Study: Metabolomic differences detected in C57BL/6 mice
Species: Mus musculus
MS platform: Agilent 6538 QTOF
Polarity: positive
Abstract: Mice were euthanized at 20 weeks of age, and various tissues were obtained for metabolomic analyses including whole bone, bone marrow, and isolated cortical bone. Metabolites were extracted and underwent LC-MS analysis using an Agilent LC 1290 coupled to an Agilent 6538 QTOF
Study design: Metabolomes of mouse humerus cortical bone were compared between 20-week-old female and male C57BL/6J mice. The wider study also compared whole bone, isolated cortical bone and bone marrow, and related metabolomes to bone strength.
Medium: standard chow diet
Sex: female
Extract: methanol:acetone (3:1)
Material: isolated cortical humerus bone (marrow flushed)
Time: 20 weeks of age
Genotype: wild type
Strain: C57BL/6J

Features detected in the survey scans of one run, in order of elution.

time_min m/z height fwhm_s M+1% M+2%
13.22 108.080 2.4e3 11 - -
13.22 126.961 2.1e3 10 - -
13.22 102.053 1.4e3 15 - -
13.22 114.088 1.3e3 31 - -
13.22 198.121 1.3e3 12 - -
13.31 217.103 4.3e3 14 - -
13.31 161.977 1.4e3 7 - -
13.36 114.955 1.8e3 11 - -
13.36 226.152 1.2e3 22 - -
13.43 220.880 1.5e3 16 - -
13.45 111.943 2.1e3 23 - -
13.47 146.077 1.5e3 49 - -
13.47 239.234 1.3e3 26 - -
13.54 297.164 1.3e3 22 - -
13.56 120.968 2.7e3 31 - -
13.58 100.956 5.5e3 12 - -
13.58 353.256 1.8e3 11 - -
13.58 139.104 1.4e3 25 - -
13.58 162.916 1.2e3 10 - -
13.61 111.940 2.3e3 16 - -
13.63 217.103 4.1e3 15 - -
13.63 230.884 1.5e3 101 - -
13.65 137.106 3.6e3 78 - -
13.65 108.957 3.4e3 25 - -
13.65 215.119 1.7e3 31 - -
13.68 114.955 2.1e3 10 - -
13.68 213.886 1.2e3 25 - -
13.72 111.943 1.5e3 8 - -
13.74 143.995 2.4e3 94 - -
13.74 381.291 1.3e3 48 - -
13.77 100.953 7.2e3 37 - -
13.77 214.915 4.0e3 65 - -
13.77 166.128 1.4e3 30 - -
13.79 193.928 1.3e3 19 - -
13.81 126.961 1.7e3 8 - -
13.81 218.915 1.6e3 41 - -
13.81 162.916 1.2e3 64 - -
13.83 157.886 1.4e3 7 - -
13.86 120.964 2.8e3 23 - -
13.86 285.271 2.3e3 14 - -
13.86 111.940 1.9e3 15 - -
13.86 120.078 1.4e3 46 - -
13.86 226.152 1.2e3 25 - -
13.88 108.077 3.4e3 48 - -
13.88 102.053 1.8e3 20 - -
13.90 236.851 1.3e3 50 - -
13.92 217.097 3.2e3 11 - -
13.92 139.100 1.3e3 11 - -
13.97 108.961 2.6e3 12 - -
13.97 214.910 2.5e3 11 - -
14.02 126.965 2.2e3 16 - -
14.02 134.891 1.9e3 22 - -
14.04 301.134 1.8e3 57 - -
14.04 241.877 1.3e3 18 - -
14.06 297.164 1.3e3 50 - -
14.08 243.888 1.3e3 31 - -
14.11 111.943 1.7e3 56 - -
14.11 116.102 1.4e3 8 - -
14.17 353.263 2.3e3 140 - -
14.20 116.106 1.4e3 14 - -
14.20 267.119 1.2e3 19 - -
14.22 111.940 1.6e3 20 - -
14.24 217.103 4.3e3 90 - -
14.24 132.899 1.2e3 25 - -
14.24 138.994 1.2e3 15 - -
14.24 193.159 1.2e3 45 - -
14.29 425.210 1.7e3 11 - -
14.29 193.928 1.5e3 14 - -
14.31 285.276 3.0e3 23 - -
14.36 100.956 5.6e3 16 - -
14.40 305.154 1.3e3 11 - -
14.42 134.891 1.9e3 57 - -
14.45 220.932 1.6e3 14 - -
14.45 301.134 1.5e3 22 - -
14.47 158.972 1.8e3 33 - -
14.52 115.956 2.6e3 49 - -
14.56 100.953 4.6e3 10 - -
14.56 285.271 2.5e3 67 - -
14.58 217.097 4.7e3 42 - -
14.58 305.148 1.4e3 12 - -
14.61 124.959 2.8e3 11 - -
14.61 285.276 2.6e3 12 - -
14.61 126.961 1.8e3 10 - -
14.61 213.886 1.2e3 29 - -
14.63 105.068 1.3e3 29 - -
14.65 148.110 1.7e3 133 - -
14.65 256.902 1.2e3 7 - -
14.67 146.077 1.6e3 8 - -
14.67 250.174 1.4e3 7 - -
14.70 139.104 1.4e3 33 - -
14.70 240.953 1.2e3 38 - -
14.72 109.099 1.5e3 35 - -
14.72 114.951 1.4e3 12 - -
14.72 226.152 1.3e3 5 - -
14.72 204.884 1.2e3 50 - -
14.74 215.119 1.7e3 48 - -
14.74 289.119 1.2e3 10 - -
14.74 110.067 1.2e3 15 - -
14.76 99.998 1.4e3 7 - -
14.76 193.923 1.3e3 8 - -
